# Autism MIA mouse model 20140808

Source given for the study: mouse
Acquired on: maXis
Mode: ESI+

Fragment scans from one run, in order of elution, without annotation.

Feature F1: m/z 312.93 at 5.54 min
>50% at m/z 276.91 / 312.93 / 294.92 / 277.92 / 258.90 / 296.92.
15-50% at m/z 278.90 / 295.91 / 299.90 / 247.93.

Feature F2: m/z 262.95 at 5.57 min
>50% at m/z 244.94 / 234.95.
15-50% at m/z 262.95 / 216.94 / 53.54 / 244.70 / 225.96 / 233.57 / 244.40 / 250.45.

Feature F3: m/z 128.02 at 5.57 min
>50% at m/z 115.51 / 97.49 / 118.01 / 106.50 / 116.93 / 108.47 / 97.99.
15-50% at m/z 119.86 / 110.97 / 57.44.

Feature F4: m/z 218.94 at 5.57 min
>50% at m/z 163.94 / 198.95.
15-50% at m/z 134.95 / 152.95 / 200.94 / 97.37 / 217.12 / 138.97 / 182.94 / 170.96.

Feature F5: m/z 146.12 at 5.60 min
>50% at m/z 142.99 / 133.98 / 115.97 / 124.97.
15-50% at m/z 125.47 / 106.96 / 134.48 / 98.96 / 111.97 / 146.11.

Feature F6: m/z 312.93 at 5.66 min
>50% at m/z 294.92 / 312.93 / 276.90.
15-50% at m/z 291.89 / 278.90 / 292.90 / 296.92 / 270.42 / 75.35 / 238.90.

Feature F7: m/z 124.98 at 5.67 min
>50% at m/z 115.97 / 116.46.
15-50% at m/z 106.50 / 116.93.

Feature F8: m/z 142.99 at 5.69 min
>50% at m/z 133.98.
15-50% at m/z 142.98 / 124.97 / 115.97 / 125.99 / 72.25 / 88.95 / 116.47 / 102.96 / 121.00.

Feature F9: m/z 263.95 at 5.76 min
>50% at m/z 244.94 / 234.95.
15-50% at m/z 198.93 / 226.93 / 186.92 / 227.92 / 234.91 / 215.29 / 240.48 / 211.93.

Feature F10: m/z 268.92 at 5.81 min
>50% at m/z 234.96 / 248.94 / 180.95.
15-50% at m/z 232.43 / 245.92 / 259.93 / 239.98 / 249.91 / 222.94 / 230.93.

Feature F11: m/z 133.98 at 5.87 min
>50% at m/z 133.98 / 106.96 / 115.97 / 124.97.
15-50% at m/z 127.20 / 107.46 / 97.49 / 123.54 / 97.96 / 107.00.

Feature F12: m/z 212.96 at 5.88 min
>50% at m/z 133.98 / 124.97.
15-50% at m/z 172.97 / 142.98 / 115.97 / 135.98 / 163.96 / 212.97 / 106.96 / 194.96.

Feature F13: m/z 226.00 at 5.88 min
>50% at m/z 184.97.
15-50% at m/z 166.96 / 138.96 / 156.98 / 195.92 / 198.95 / 177.62 / 199.94 / 79.50 / 129.59.

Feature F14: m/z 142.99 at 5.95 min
>50% at m/z 133.98 / 142.98.
15-50% at m/z 124.98 / 134.94 / 115.97 / 88.82 / 97.96 / 113.99 / 136.98 / 116.47.

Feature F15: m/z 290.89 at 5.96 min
>50% at m/z 248.92 / 252.92 / 151.15 / 230.93 / 170.97 / 252.96 / 198.93 / 266.90 / 109.10 / 214.62.

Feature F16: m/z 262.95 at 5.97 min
>50% at m/z 244.94 / 262.95.
15-50% at m/z 216.94 / 234.95 / 226.92 / 231.90 / 243.41 / 198.93 / 231.95 / 142.98.

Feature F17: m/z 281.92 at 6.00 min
>50% at m/z 269.92 / 184.81 / 207.38 / 230.93 / 220.41 / 233.91 / 202.95 / 221.92 / 260.91 / 261.41.

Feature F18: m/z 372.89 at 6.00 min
>50% at m/z 354.88.
15-50% at m/z 318.86 / 355.92 / 336.87 / 355.89 / 256.91 / 372.89 / 245.94 / 278.92 / 297.87.

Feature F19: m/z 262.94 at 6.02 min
>50% at m/z 244.94 / 234.95 / 198.93.
15-50% at m/z 241.42 / 216.94 / 226.92 / 221.94 / 262.95 / 260.93 / 260.95.

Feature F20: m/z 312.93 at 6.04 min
>50% at m/z 294.92 / 312.93 / 276.91.
15-50% at m/z 296.92 / 299.90 / 224.96 / 261.93 / 290.93 / 272.44 / 278.91.

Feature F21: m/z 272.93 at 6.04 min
>50% at m/z 216.94 / 272.93 / 184.88 / 242.93.
15-50% at m/z 214.90 / 235.96 / 231.43 / 220.42 / 236.41 / 165.90.

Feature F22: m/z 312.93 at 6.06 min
>50% at m/z 294.92 / 312.93 / 276.91.
15-50% at m/z 258.90 / 295.91 / 192.94 / 274.96 / 252.41 / 262.78 / 306.89.

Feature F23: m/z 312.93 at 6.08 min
>50% at m/z 294.92 / 276.91.
15-50% at m/z 258.90 / 312.93 / 278.91 / 293.92 / 225.46 / 171.06 / 277.91 / 242.90.

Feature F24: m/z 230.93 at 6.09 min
>50% at m/z 186.93 / 164.93 / 210.97 / 141.97 / 60.86 / 223.43 / 204.65 / 178.93 / 74.33 / 130.16.

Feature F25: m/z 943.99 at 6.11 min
>50% at m/z 943.99.
<15% at m/z 841.68 / 857.60 / 828.56 / 944.14 / 742.34 / 746.68 / 852.64 / 849.68 / 889.68.

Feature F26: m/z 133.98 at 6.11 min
>50% at m/z 133.98.
15-50% at m/z 124.97 / 97.96 / 106.96 / 54.63 / 115.97 / 116.95 / 131.42 / 93.74 / 88.95.

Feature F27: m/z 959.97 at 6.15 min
>50% at m/z 959.97.
15-50% at m/z 781.14 / 737.19 / 794.12 / 960.12 / 828.63 / 960.20 / 938.79.
<15% at m/z 422.17 / 838.85.

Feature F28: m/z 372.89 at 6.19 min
>50% at m/z 354.88 / 372.90.
15-50% at m/z 336.88 / 355.88 / 134.94 / 298.90 / 162.93 / 355.91 / 238.24 / 346.86.

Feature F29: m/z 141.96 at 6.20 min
>50% at m/z 133.98.
15-50% at m/z 107.97 / 115.97 / 125.49 / 124.98 / 97.96 / 106.96 / 139.03 / 110.99 / 131.48.

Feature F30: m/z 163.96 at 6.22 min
>50% at m/z 124.98 / 133.98 / 97.96 / 142.99.
15-50% at m/z 134.48 / 115.97 / 163.97 / 116.97 / 125.98 / 135.98.

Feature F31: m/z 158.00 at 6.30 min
>50% at m/z 142.98 / 133.98 / 124.98 / 134.98 / 116.98.
15-50% at m/z 97.96 / 106.96 / 143.98 / 115.97 / 88.95.

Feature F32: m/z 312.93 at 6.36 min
>50% at m/z 258.90 / 276.91 / 294.92.
15-50% at m/z 263.90 / 299.90 / 261.42 / 272.89 / 286.93 / 269.92 / 277.90.

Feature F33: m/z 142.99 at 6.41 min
>50% at m/z 133.98 / 142.98 / 88.96 / 106.96.
15-50% at m/z 124.98 / 115.97 / 126.97 / 116.93 / 98.96 / 103.07.

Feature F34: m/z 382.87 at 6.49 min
>50% at m/z 295.19 / 359.94 / 352.88 / 365.96 / 296.45 / 359.87.
15-50% at m/z 336.88 / 312.91 / 369.38 / 303.85.

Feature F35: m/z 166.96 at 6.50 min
>50% at m/z 116.97 / 133.98 / 145.49 / 139.59 / 148.94 / 164.48.
15-50% at m/z 134.48 / 106.96 / 135.06 / 107.96.

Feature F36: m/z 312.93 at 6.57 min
>50% at m/z 294.92 / 312.93 / 276.91.
15-50% at m/z 258.89 / 296.92 / 295.91 / 299.91 / 210.95 / 304.92 / 277.91.

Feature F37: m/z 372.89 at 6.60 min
>50% at m/z 354.88 / 336.87 / 318.87.
15-50% at m/z 348.87 / 373.20 / 322.91 / 276.92 / 319.88 / 319.85 / 345.88.

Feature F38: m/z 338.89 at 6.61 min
>50% at m/z 299.91 / 301.40 / 242.89 / 323.88.
15-50% at m/z 289.40 / 294.94 / 226.90 / 272.89 / 276.90 / 270.42.

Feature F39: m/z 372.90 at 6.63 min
>50% at m/z 354.88.
15-50% at m/z 355.88 / 336.87 / 372.90 / 318.86 / 355.09 / 295.91 / 303.87 / 297.90 / 262.90.

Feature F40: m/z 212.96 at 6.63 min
>50% at m/z 124.97 / 133.98 / 172.97 / 142.99.
15-50% at m/z 134.48 / 163.96 / 115.97 / 134.98 / 143.98 / 125.99.

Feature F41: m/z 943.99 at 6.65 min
>50% at m/z 943.99.
15-50% at m/z 718.67 / 773.84.
<15% at m/z 792.98 / 69.15 / 929.96 / 941.00 / 892.62 / 944.09 / 928.04.

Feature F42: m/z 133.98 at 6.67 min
>50% at m/z 133.98.
15-50% at m/z 124.98 / 116.97 / 106.97 / 115.97 / 88.95 / 97.96.
<15% at m/z 60.68 / 116.46 / 107.08.

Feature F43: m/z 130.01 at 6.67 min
>50% at m/z 116.93.
15-50% at m/z 111.22 / 118.94 / 113.94 / 117.94 / 65.88 / 89.46 / 90.91 / 105.15.
<15% at m/z 66.14.

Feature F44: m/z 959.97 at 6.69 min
>50% at m/z 959.96.
<15% at m/z 914.06 / 713.72 / 806.45 / 923.60 / 659.01 / 752.65 / 922.88 / 789.07 / 847.58.

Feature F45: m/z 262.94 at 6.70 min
>50% at m/z 244.94 / 234.95 / 222.93 / 216.94 / 226.92.
15-50% at m/z 260.93 / 233.41 / 90.61 / 220.96 / 261.41.

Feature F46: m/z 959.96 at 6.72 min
>50% at m/z 959.96.
15-50% at m/z 761.05 / 801.73 / 877.79 / 909.55 / 840.60 / 798.73 / 268.17 / 819.14 / 957.98.

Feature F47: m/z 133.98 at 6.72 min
>50% at m/z 106.97 / 124.97 / 97.96.
15-50% at m/z 116.93 / 133.98 / 125.48 / 107.00 / 121.52 / 115.96 / 115.33.

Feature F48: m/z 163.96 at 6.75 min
>50% at m/z 124.98 / 142.99 / 133.98 / 106.96.
15-50% at m/z 97.96 / 115.97 / 89.95 / 116.96 / 88.96 / 120.96.

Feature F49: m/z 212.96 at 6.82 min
>50% at m/z 133.98.
15-50% at m/z 124.97 / 134.98 / 142.98 / 115.97 / 163.96 / 172.97 / 106.96 / 152.96 / 212.97.

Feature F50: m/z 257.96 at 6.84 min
>50% at m/z 172.96 / 234.94 / 235.94 / 243.92 / 194.91 / 144.87 / 164.93 / 240.93 / 227.44 / 241.91.

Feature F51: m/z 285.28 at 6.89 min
>50% at m/z 269.91 / 240.92 / 221.84.
15-50% at m/z 215.89 / 234.97 / 237.08 / 285.30 / 234.90 / 234.72 / 253.91.

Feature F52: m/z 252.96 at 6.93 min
>50% at m/z 234.95 / 198.93.
15-50% at m/z 216.94 / 252.96 / 236.95 / 235.95.
<15% at m/z 217.94 / 199.93 / 222.90 / 138.96.

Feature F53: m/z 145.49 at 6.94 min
>50% at m/z 133.98 / 124.98.
15-50% at m/z 115.97 / 142.98 / 86.14 / 134.94 / 134.47 / 106.96 / 130.00 / 135.98.

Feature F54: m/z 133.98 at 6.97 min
>50% at m/z 133.98 / 124.97 / 97.96 / 115.97.
15-50% at m/z 106.96 / 125.97 / 61.55 / 88.95 / 124.92 / 107.46.

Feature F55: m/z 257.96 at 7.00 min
>50% at m/z 248.94 / 198.92 / 124.98 / 216.93.
15-50% at m/z 234.93 / 136.95 / 141.97 / 242.92 / 163.96 / 236.96.

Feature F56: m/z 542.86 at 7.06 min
>50% at m/z 464.86 / 447.87 / 380.89 / 395.33.
15-50% at m/z 498.47 / 315.87 / 428.84 / 448.84 / 456.78 / 507.50.

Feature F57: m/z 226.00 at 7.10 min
>50% at m/z 184.97.
15-50% at m/z 59.97 / 200.65 / 162.93 / 226.00 / 191.94 / 223.92 / 65.27 / 138.97 / 139.30.

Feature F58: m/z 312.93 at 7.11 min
>50% at m/z 276.91 / 294.92 / 312.93.
15-50% at m/z 278.90 / 258.90 / 261.43 / 295.92 / 299.91 / 301.90 / 218.42.

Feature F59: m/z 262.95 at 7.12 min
>50% at m/z 244.94.
15-50% at m/z 234.95 / 241.46 / 242.93 / 90.34 / 183.98 / 227.27 / 239.93 / 142.99 / 262.95.

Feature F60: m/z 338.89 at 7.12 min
>50% at m/z 308.91 / 299.91 / 308.56 / 290.90 / 271.93 / 291.39 / 313.23 / 321.38.
15-50% at m/z 305.88 / 329.91.
